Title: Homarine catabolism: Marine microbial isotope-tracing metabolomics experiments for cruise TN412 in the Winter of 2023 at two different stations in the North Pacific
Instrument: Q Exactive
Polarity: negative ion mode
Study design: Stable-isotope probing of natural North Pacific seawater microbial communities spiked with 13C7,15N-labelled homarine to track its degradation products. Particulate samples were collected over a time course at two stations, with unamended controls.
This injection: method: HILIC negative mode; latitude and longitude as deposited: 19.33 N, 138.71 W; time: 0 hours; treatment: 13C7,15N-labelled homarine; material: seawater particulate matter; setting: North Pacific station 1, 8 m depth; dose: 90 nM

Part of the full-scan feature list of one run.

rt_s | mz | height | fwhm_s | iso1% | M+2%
266 | 122.071 | 2.2e4 | 8 | - | -
267 | 117.928 | 4.5e4 | 18 | - | -
268 | 170.996 | 5.7e4 | 97 | - | -
269 | 212.018 | 4.9e4 | 27 | - | -
269 | 123.908 | 2.9e4 | 6 | - | -
269 | 248.901 | 2.5e4 | 9 | - | -
270 | 61.017 | 1.3e5 | 17 | - | -
270 | 82.029 | 3.5e4 | 8 | - | -
270 | 226.942 | 3.0e4 | 16 | - | -
271 | 114.935 | 9.0e4 | 11 | - | -
271 | 215.010 | 5.1e4 | 13 | - | -
271 | 95.975 | 4.6e4 | 109 | - | -
272 | 311.169 | 4.3e4 | 27 | - | -
272 | 116.933 | 4.3e4 | 32 | - | -
272 | 186.113 | 3.9e4 | 8 | - | -
272 | 79.956 | 3.0e4 | 12 | - | -
274 | 325.185 | 2.7e4 | 5 | - | -
274 | 123.953 | 2.4e4 | 11 | - | -
274 | 94.037 | 3.5e4 | 9 | - | -
274 | 310.878 | 2.7e4 | 10 | - | -
275 | 227.202 | 3.1e4 | 8 | - | -
276 | 167.053 | 2.6e4 | 7 | - | -
278 | 110.975 | 1.4e5 | 13 | - | -
279 | 134.035 | 3.9e4 | 7 | - | -
280 | 91.029 | 1.0e5 | 10 | - | -
280 | 65.013 | 5.6e4 | 5 | - | -
280 | 145.051 | 5.5e4 | 8 | - | -
280 | 249.098 | 4.0e4 | 21 | - | -
280 | 123.055 | 3.9e4 | 5 | - | -
280 | 133.051 | 3.4e4 | 6 | - | -
280 | 150.067 | 2.8e4 | 5 | - | -
280 | 219.175 | 2.6e4 | 6 | - | -
281 | 68.013 | 4.1e4 | 6 | - | -
281 | 192.052 | 3.7e4 | 24 | - | -
282 | 114.935 | 6.2e4 | 6 | - | -
282 | 105.045 | 4.7e4 | 5 | - | -
283 | 61.986 | 5.2e4 | 4 | - | -
283 | 80.916 | 3.3e4 | 11 | - | -
284 | 61.027 | 7.4e4 | 33 | - | -
284 | 272.019 | 5.3e4 | 20 | - | -
284 | 167.931 | 4.4e4 | 10 | - | -
284 | 212.877 | 3.7e4 | 13 | - | -
284 | 93.017 | 3.3e4 | 9 | - | -
285 | 239.107 | 2.8e4 | 16 | - | -
285 | 112.985 | 4.4e4 | 21 | - | -
285 | 221.155 | 3.7e4 | 13 | - | -
286 | 107.035 | 1.5e5 | 12 | - | -
286 | 84.950 | 1.5e5 | 12 | - | -
286 | 222.970 | 3.4e4 | 15 | - | -
287 | 61.006 | 4.2e4 | 7 | - | -
287 | 117.928 | 3.3e4 | 14 | - | -
288 | 157.012 | 4.1e4 | 32 | - | -
289 | 114.935 | 7.2e4 | 8 | - | -
290 | 109.040 | 1.5e5 | 7 | - | -
290 | 82.040 | 8.7e4 | 23 | - | -
290 | 68.013 | 5.9e4 | 7 | - | -
290 | 107.049 | 4.9e4 | 43 | - | -
291 | 61.010 | 4.0e4 | 5 | - | -
291 | 219.175 | 3.0e4 | 9 | - | -
292 | 249.098 | 3.9e4 | 10 | - | -
292 | 206.163 | 3.6e4 | 15 | - | -
292 | 325.185 | 2.9e4 | 5 | - | -
292 | 133.032 | 2.9e4 | 8 | - | -
292 | 249.048 | 2.9e4 | 7 | - | -
293 | 214.080 | 1.4e5 | 17 | - | -
293 | 81.045 | 5.0e4 | 9 | - | -
293 | 79.956 | 3.4e4 | 11 | - | -
293 | 244.906 | 2.6e4 | 6 | - | -
294 | 222.970 | 2.9e4 | 9 | - | -
295 | 61.027 | 7.5e4 | 12 | - | -
295 | 61.004 | 6.1e4 | 21 | - | -
295 | 88.039 | 3.4e4 | 7 | - | -
296 | 103.998 | 5.1e4 | 47 | - | -
297 | 114.935 | 5.2e4 | 5 | - | -
299 | 211.278 | 3.6e4 | 49 | - | -
302 | 284.268 | 1.1e5 | 224 | - | -
302 | 114.935 | 6.6e4 | 10 | - | -
302 | 138.941 | 3.0e4 | 9 | - | -
303 | 155.001 | 8.7e4 | 17 | - | -
303 | 61.004 | 6.7e4 | 7 | - | -
304 | 219.175 | 3.1e4 | 10 | - | -
305 | 103.039 | 1.2e5 | 32 | - | -
305 | 272.019 | 3.8e4 | 17 | - | -
307 | 115.003 | 2.7e4 | 7 | - | -
308 | 61.027 | 7.5e4 | 14 | - | -
308 | 74.993 | 2.5e4 | 8 | - | -
311 | 122.967 | 1.9e5 | 6 | - | -
311 | 228.932 | 1.7e5 | 4 | - | -
311 | 188.939 | 1.6e5 | 4 | - | -
311 | 162.959 | 1.5e5 | 5 | - | -
311 | 92.024 | 9.2e4 | 4 | - | -
311 | 166.957 | 7.3e4 | 9 | - | -
311 | 114.935 | 6.2e4 | 5 | - | -
311 | 238.128 | 5.8e4 | 9 | - | -
311 | 80.916 | 4.8e4 | 8 | - | -
311 | 144.975 | 3.5e4 | 5 | - | -
312 | 311.169 | 5.0e4 | 15 | - | -
312 | 206.163 | 3.3e4 | 7 | - | -
313 | 61.036 | 1.1e5 | 16 | - | -
314 | 94.029 | 3.2e4 | 24 | - | -
315 | 109.040 | 2.2e5 | 5 | - | -
315 | 107.035 | 2.0e5 | 6 | - | -
315 | 91.029 | 1.2e5 | 6 | - | -
315 | 82.040 | 1.2e5 | 5 | - | -
315 | 132.056 | 1.0e5 | 6 | - | -
315 | 65.997 | 7.4e4 | 6 | - | -
315 | 82.029 | 6.2e4 | 20 | - | -
315 | 120.056 | 5.4e4 | 9 | - | -
315 | 134.035 | 4.4e4 | 7 | - | -
315 | 157.012 | 3.5e4 | 6 | - | -
316 | 114.935 | 7.4e4 | 14 | - | -
316 | 87.008 | 7.3e4 | 27 | - | -
317 | 61.027 | 8.6e4 | 10 | - | -
319 | 214.081 | 1.5e5 | 15 | - | -
319 | 226.934 | 3.5e4 | 14 | - | -
320 | 74.990 | 7.2e4 | 19 | - | -
321 | 312.012 | 4.1e4 | 32 | - | -
321 | 212.877 | 3.1e4 | 14 | - | -
322 | 88.039 | 3.5e4 | 14 | - | -
323 | 311.169 | 3.9e4 | 18 | - | -
323 | 283.630 | 4.4e4 | 28 | - | -
324 | 116.933 | 4.6e4 | 59 | - | -
325 | 115.039 | 1.1e5 | 48 | - | -
325 | 221.155 | 5.5e4 | 30 | - | -
325 | 157.011 | 4.9e4 | 15 | - | -
327 | 117.928 | 3.4e4 | 31 | - | -
328 | 114.935 | 7.7e4 | 11 | - | -
328 | 325.185 | 3.0e4 | 7 | - | -
329 | 79.956 | 3.0e4 | 7 | - | -
331 | 244.906 | 4.1e4 | 34 | - | -
331 | 222.970 | 3.2e4 | 11 | - | -
331 | 154.947 | 2.4e4 | 5 | - | -
333 | 235.121 | 1.0e5 | 241 | - | -
333 | 206.163 | 3.5e4 | 6 | - | -
333 | 101.023 | 3.5e4 | 8 | - | -
335 | 72.992 | 3.4e4 | 18 | - | -
336 | 61.027 | 7.5e4 | 32 | - | -
336 | 172.957 | 6.5e4 | 49 | - | -
337 | 135.970 | 7.3e4 | 44 | - | -
338 | 283.630 | 3.3e4 | 5 | - | -
338 | 82.953 | 5.1e4 | 7 | - | -
338 | 78.918 | 4.2e4 | 7 | - | -
338 | 239.107 | 3.5e4 | 15 | - | -
338 | 80.916 | 3.4e4 | 14 | - | -
340 | 101.023 | 4.3e4 | 5 | - | -
341 | 194.906 | 3.6e4 | 45 | - | -
341 | 144.975 | 2.8e4 | 16 | - | -
343 | 116.959 | 5.3e4 | 52 | - | -
343 | 272.019 | 5.1e4 | 29 | - | -
345 | 146.024 | 4.7e4 | 40 | - | -
345 | 357.062 | 4.1e4 | 19 | - | -
346 | 107.035 | 2.2e5 | 4 | - | -
346 | 82.029 | 8.8e4 | 3 | - | -
346 | 239.113 | 3.9e4 | 36 | - | -
346 | 121.051 | 3.4e4 | 6 | - | -
347 | 250.037 | 3.1e4 | 8 | - | -
349 | 207.066 | 9.0e4 | 27 | - | -
349 | 214.081 | 1.9e5 | 10 | - | -
351 | 188.905 | 4.6e4 | 9 | - | -
351 | 101.023 | 3.6e4 | 14 | - | -
352 | 171.139 | 6.4e4 | 34 | - | -
352 | 251.032 | 4.1e4 | 9 | - | -
352 | 215.010 | 3.7e4 | 5 | - | -
352 | 90.970 | 2.3e4 | 10 | - | -
354 | 109.040 | 2.0e5 | 6 | - | -
354 | 283.630 | 3.7e4 | 12 | - | -
355 | 91.029 | 1.7e5 | 6 | - | -
355 | 107.035 | 1.5e5 | 6 | - | -
355 | 68.013 | 1.2e5 | 6 | - | -
355 | 65.013 | 9.4e4 | 7 | - | -
355 | 145.051 | 9.3e4 | 4 | - | -
355 | 105.045 | 7.5e4 | 6 | - | -
355 | 120.056 | 6.7e4 | 13 | - | -
355 | 123.055 | 6.2e4 | 6 | - | -
355 | 136.051 | 5.9e4 | 6 | - | -
355 | 171.066 | 3.8e4 | 6 | - | -
357 | 121.051 | 5.0e4 | 9 | - | -
358 | 111.055 | 4.4e4 | 10 | - | -
360 | 101.980 | 3.9e4 | 9 | - | -
361 | 316.922 | 4.1e4 | 7 | - | -
361 | 62.984 | 1.9e5 | 14 | - | -
361 | 152.038 | 7.4e4 | 16 | - | -
362 | 210.059 | 2.1e5 | 23 | - | -
362 | 112.998 | 7.4e4 | 23 | - | -
362 | 212.132 | 6.3e4 | 156 | - | -
362 | 123.961 | 3.9e4 | 19 | - | -
363 | 226.929 | 4.2e4 | 35 | - | -
364 | 214.080 | 2.3e5 | 29 | - | -
364 | 61.004 | 8.9e4 | 13 | - | -
364 | 68.024 | 6.8e4 | 7 | - | -
364 | 231.944 | 6.0e4 | 11 | - | -
364 | 283.630 | 4.6e4 | 6 | - | -
365 | 92.049 | 1.5e5 | 35 | - | -
365 | 211.946 | 1.1e5 | 13 | - | -
365 | 61.027 | 1.0e5 | 28 | - | -
365 | 161.913 | 9.1e4 | 11 | - | -
366 | 273.077 | 9.0e4 | 17 | - | -
366 | 212.018 | 6.7e4 | 51 | - | -
366 | 211.278 | 5.1e4 | 21 | - | -
367 | 61.017 | 1.5e5 | 6 | - | -
367 | 61.036 | 9.0e4 | 54 | - | -
367 | 129.091 | 7.9e4 | 9 | - | -
367 | 157.011 | 5.4e4 | 22 | - | -
367 | 87.008 | 4.6e4 | 6 | - | -
368 | 91.029 | 2.1e5 | 5 | - | -
368 | 82.040 | 2.0e5 | 4 | - | -
368 | 256.237 | 1.3e5 | 127 | - | -
368 | 65.013 | 1.1e5 | 10 | - | -
368 | 120.056 | 1.1e5 | 6 | - | -
368 | 68.013 | 1.1e5 | 7 | - | -
368 | 92.024 | 9.3e4 | 6 | - | -
368 | 86.024 | 8.9e4 | 14 | - | -
368 | 82.029 | 8.7e4 | 12 | - | -
368 | 123.055 | 8.4e4 | 8 | - | -
368 | 93.020 | 4.9e4 | 6 | - | -
368 | 150.067 | 3.8e4 | 11 | - | -
369 | 65.997 | 7.9e4 | 8 | - | -
370 | 251.032 | 5.3e4 | 7 | - | -
370 | 473.283 | 5.1e4 | 38 | - | -
371 | 61.115 | 2.3e5 | 26 | - | -
371 | 141.001 | 1.2e5 | 118 | - | -
371 | 84.008 | 9.4e4 | 45 | - | -
371 | 91.039 | 8.8e4 | 21 | - | -
371 | 114.935 | 8.3e4 | 37 | - | -
371 | 184.007 | 5.8e4 | 85 | - | -
371 | 212.877 | 4.9e4 | 9 | - | -
371 | 129.055 | 4.6e4 | 22 | - | -
373 | 214.081 | 1.8e5 | 26 | - | -
373 | 107.049 | 4.1e4 | 9 | - | -
374 | 116.934 | 4.1e4 | 14 | - | -
376 | 122.967 | 2.1e5 | 6 | - | -
376 | 126.904 | 5.1e4 | 23 | - | -
376 | 221.155 | 4.5e4 | 48 | - | -
376 | 87.008 | 3.7e4 | 18 | - | -
377 | 61.017 | 1.8e5 | 10 | - | -
377 | 61.004 | 7.9e4 | 5 | - | -
377 | 136.051 | 4.3e4 | 6 | - | -
378 | 135.944 | 1.8e5 | 191 | - | -
378 | 132.056 | 1.6e5 | 4 | - | -
378 | 105.045 | 9.6e4 | 11 | - | -
378 | 123.055 | 5.6e4 | 6 | - | -
378 | 100.039 | 3.0e4 | 13 | - | -
378 | 122.071 | 2.4e4 | 7 | - | -
380 | 148.112 | 5.7e4 | 28 | - | -
380 | 112.985 | 4.4e4 | 9 | - | -
380 | 311.169 | 3.9e4 | 17 | - | -
380 | 101.980 | 3.7e4 | 20 | - | -
380 | 95.975 | 3.2e4 | 7 | - | -
382 | 136.040 | 4.1e4 | 8 | - | -
384 | 61.027 | 9.5e4 | 10 | - | -
384 | 123.958 | 2.6e4 | 7 | - | -
385 | 172.007 | 8.2e4 | 20 | - | -
386 | 239.140 | 6.5e4 | 49 | - | -
388 | 136.051 | 6.7e4 | 10 | - | -
389 | 80.916 | 4.3e4 | 49 | - | -
390 | 134.035 | 5.6e4 | 14 | - | -
390 | 171.067 | 5.2e4 | 8 | - | -
390 | 121.051 | 5.0e4 | 14 | - | -
390 | 199.170 | 4.2e4 | 88 | - | -
390 | 133.032 | 2.5e4 | 8 | - | -
391 | 91.029 | 2.2e5 | 7 | - | -
391 | 109.040 | 2.2e5 | 15 | - | -
391 | 107.035 | 2.1e5 | 8 | - | -
391 | 132.056 | 1.5e5 | 14 | - | -
391 | 110.035 | 8.9e4 | 8 | - | -
391 | 111.019 | 8.0e4 | 35 | - | -
391 | 150.067 | 5.5e4 | 7 | - | -
391 | 107.024 | 4.4e4 | 13 | - | -
391 | 211.278 | 3.6e4 | 16 | - | -
391 | 272.019 | 3.1e4 | 7 | - | -
393 | 65.997 | 7.3e4 | 11 | - | -
393 | 123.055 | 5.5e4 | 8 | - | -
393 | 111.055 | 4.7e4 | 11 | - | -
393 | 95.024 | 3.4e4 | 14 | - | -
393 | 101.980 | 2.9e4 | 13 | - | -
394 | 145.051 | 8.4e4 | 12 | - | -
394 | 222.970 | 4.6e4 | 13 | - | -
394 | 131.035 | 4.3e4 | 9 | - | -
394 | 79.956 | 3.5e4 | 14 | - | -
394 | 72.992 | 3.4e4 | 13 | - | -
398 | 226.921 | 3.4e4 | 19 | - | -
399 | 157.012 | 4.2e4 | 24 | - | -
400 | 238.128 | 5.7e4 | 47 | - | -
400 | 244.906 | 4.3e4 | 26 | - | -
401 | 171.067 | 2.9e4 | 23 | - | -
401 | 214.080 | 1.7e5 | 77 | - | -
401 | 162.959 | 1.6e5 | 18 | - | -
401 | 166.957 | 8.9e4 | 8 | - | -
401 | 294.904 | 7.8e4 | 5 | - | -
401 | 144.975 | 4.2e4 | 20 | - | -
402 | 82.960 | 3.3e4 | 6 | - | -
402 | 163.076 | 2.6e4 | 6 | - | -
404 | 207.066 | 7.2e4 | 17 | - | -
404 | 65.013 | 6.6e4 | 18 | - | -
406 | 109.040 | 1.6e5 | 7 | - | -
406 | 61.017 | 1.1e5 | 11 | - | -
406 | 82.029 | 6.7e4 | 11 | - | -
406 | 74.992 | 3.5e4 | 18 | - | -
408 | 283.630 | 4.1e4 | 34 | - | -
408 | 215.010 | 3.1e4 | 20 | - | -
409 | 101.023 | 3.1e4 | 14 | - | -
410 | 377.983 | 3.7e4 | 6 | - | -
410 | 473.283 | 3.7e4 | 14 | - | -
411 | 163.062 | 3.4e4 | 6 | - | -
413 | 65.997 | 4.4e4 | 6 | - | -
413 | 96.969 | 3.5e4 | 6 | - | -
413 | 130.040 | 4.3e4 | 8 | - | -
413 | 134.035 | 3.7e4 | 8 | - | -
414 | 114.935 | 6.3e4 | 6 | - | -
414 | 164.071 | 5.1e4 | 15 | - | -
414 | 212.019 | 4.2e4 | 28 | - | -
415 | 226.918 | 3.2e4 | 10 | - | -
415 | 249.046 | 2.8e4 | 8 | - | -
416 | 95.975 | 3.2e4 | 6 | - | -
416 | 87.008 | 3.0e4 | 12 | - | -
417 | 61.036 | 6.4e4 | 19 | - | -
417 | 172.121 | 4.6e4 | 20 | - | -
417 | 222.970 | 3.0e4 | 6 | - | -
420 | 116.933 | 3.5e4 | 11 | - | -
420 | 94.992 | 2.7e4 | 8 | - | -
420 | 99.044 | 2.7e4 | 6 | - | -
423 | 164.035 | 3.0e4 | 6 | - | -
424 | 61.027 | 5.7e4 | 8 | - | -
425 | 114.935 | 7.4e4 | 10 | - | -
425 | 61.005 | 6.2e4 | 30 | - | -
425 | 112.985 | 4.3e4 | 9 | - | -
425 | 72.992 | 4.1e4 | 14 | - | -
426 | 61.017 | 1.7e5 | 8 | - | -
426 | 129.055 | 3.6e4 | 50 | - | -
427 | 117.928 | 4.9e4 | 33 | - | -
427 | 82.960 | 4.4e4 | 16 | - | -
428 | 123.956 | 3.0e4 | 10 | - | -
428 | 473.283 | 2.6e4 | 5 | - | -
429 | 114.935 | 7.2e4 | 11 | - | -
429 | 212.017 | 5.1e4 | 72 | - | -
430 | 79.956 | 9.5e4 | 18 | - | -
431 | 143.070 | 2.5e4 | 7 | - | -
432 | 61.027 | 7.0e4 | 8 | - | -
433 | 85.028 | 1.5e5 | 38 | - | -
434 | 221.154 | 3.4e4 | 8 | - | -
434 | 87.008 | 2.8e4 | 7 | - | -
435 | 135.030 | 7.1e4 | 13 | - | -
437 | 82.040 | 1.2e5 | 8 | - | -
437 | 61.036 | 7.8e4 | 8 | - | -
437 | 82.029 | 7.0e4 | 6 | - | -
437 | 163.061 | 6.9e4 | 16 | - | -
437 | 141.001 | 1.1e5 | 78 | - | -
437 | 61.027 | 8.0e4 | 19 | - | -
437 | 306.069 | 3.8e4 | 15 | - | -
439 | 61.002 | 2.1e5 | 6 | - | -
441 | 114.935 | 5.5e4 | 10 | - | -
443 | 214.081 | 1.4e5 | 25 | - | -
443 | 87.008 | 3.3e4 | 48 | - | -
444 | 222.970 | 4.3e4 | 8 | - | -
445 | 61.017 | 7.6e4 | 11 | - | -
445 | 157.012 | 3.8e4 | 22 | - | -
445 | 116.933 | 3.7e4 | 6 | - | -
447 | 61.027 | 8.0e4 | 18 | - | -
448 | 339.905 | 8.8e4 | 18 | - | -
448 | 144.975 | 1.9e5 | 5 | - | -
448 | 204.913 | 1.4e5 | 4 | - | -
448 | 90.970 | 1.4e5 | 36 | - | -
448 | 78.918 | 1.1e5 | 7 | - | -
448 | 80.916 | 1.1e5 | 9 | - | -
448 | 244.906 | 1.0e5 | 5 | - | -
448 | 63.991 | 1.0e5 | 6 | - | -
448 | 118.941 | 9.5e4 | 4 | - | -
448 | 312.012 | 7.6e4 | 26 | - | -
448 | 112.985 | 5.1e4 | 42 | - | -
448 | 228.070 | 3.9e4 | 16 | - | -
448 | 226.915 | 3.6e4 | 37 | - | -
448 | 123.908 | 3.2e4 | 17 | - | -
448 | 249.046 | 3.2e4 | 8 | - | -
450 | 91.029 | 5.4e4 | 6 | - | -
450 | 377.142 | 3.4e4 | 11 | - | -
451 | 111.019 | 4.9e4 | 34 | - | -
453 | 123.953 | 2.4e4 | 16 | - | -
454 | 81.045 | 3.7e4 | 17 | - | -
455 | 83.024 | 1.6e5 | 14 | - | -
455 | 168.049 | 1.3e5 | 184 | - | -
455 | 107.035 | 1.3e5 | 13 | - | -
455 | 109.040 | 1.2e5 | 13 | - | -
455 | 91.029 | 1.0e5 | 3 | - | -
455 | 82.040 | 5.1e4 | 18 | - | -
456 | 140.985 | 4.8e4 | 9 | - | -
456 | 61.037 | 4.5e4 | 9 | - | -
456 | 107.049 | 4.0e4 | 53 | - | -
458 | 355.099 | 3.4e4 | 19 | - | -
459 | 61.010 | 3.7e4 | 6 | - | -
459 | 122.071 | 2.3e4 | 6 | - | -
460 | 211.278 | 4.9e4 | 33 | - | -
460 | 92.024 | 3.5e4 | 6 | - | -
460 | 377.983 | 3.5e4 | 18 | - | -
460 | 132.056 | 9.0e4 | 16 | - | -
460 | 61.027 | 7.1e4 | 10 | - | -
460 | 105.045 | 5.3e4 | 6 | - | -
460 | 145.051 | 5.2e4 | 5 | - | -
460 | 123.055 | 3.3e4 | 8 | - | -
461 | 82.029 | 5.7e4 | 5 | - | -
461 | 180.958 | 2.8e4 | 9 | - | -
